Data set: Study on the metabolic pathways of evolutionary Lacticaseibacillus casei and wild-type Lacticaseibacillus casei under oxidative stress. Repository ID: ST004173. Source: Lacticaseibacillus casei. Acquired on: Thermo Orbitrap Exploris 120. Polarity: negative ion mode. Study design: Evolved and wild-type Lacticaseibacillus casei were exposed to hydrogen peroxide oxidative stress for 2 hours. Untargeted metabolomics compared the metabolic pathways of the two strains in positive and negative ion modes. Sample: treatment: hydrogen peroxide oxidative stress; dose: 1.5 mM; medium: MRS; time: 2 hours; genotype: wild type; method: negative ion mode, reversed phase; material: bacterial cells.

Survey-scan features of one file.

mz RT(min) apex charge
749.3125 2.98 4.4e5 1
469.2065 2.98 4.2e5 -
452.2516 2.98 4.0e5 -
712.3279 2.98 2.6e6 1
416.1311 2.98 1.6e6 -
651.3478 2.98 5.0e5 -
304.1305 2.98 5.0e5 -
349.0806 2.99 2.1e6 1
508.1689 2.99 1.9e6 1
624.3001 2.99 1.2e6 1
759.8280 2.99 6.6e5 2
383.2054 2.99 4.5e5 -
378.1795 2.99 4.3e5 -
578.6890 2.99 1.8e6 2
765.3546 2.99 1.4e6 1
300.1566 2.99 1.3e6 1
365.1467 2.99 1.2e6 1
398.2045 2.99 1.2e6 1
833.3825 2.99 8.9e5 1
576.2350 3.00 9.8e5 1
802.8465 3.00 5.7e5 2
546.2425 3.00 4.3e5 -
495.2575 3.00 4.2e5 -
443.2275 3.00 4.0e5 -
373.1729 3.00 1.8e6 1
316.1516 3.00 1.8e6 -
653.3629 3.00 6.1e5 1
331.1623 3.00 6.0e5 -
412.1841 3.00 4.9e5 -
275.1039 3.00 4.5e5 -
378.1306 3.00 4.1e5 -
586.2847 3.01 3.1e6 1
227.1038 3.01 2.5e6 1
330.2036 3.01 1.9e6 1
288.1566 3.01 1.4e6 1
628.2581 3.01 1.1e6 1
831.3570 3.01 9.5e5 2
526.2637 3.01 7.4e5 1
554.2947 3.01 4.8e5 -
399.1886 3.01 1.7e6 1
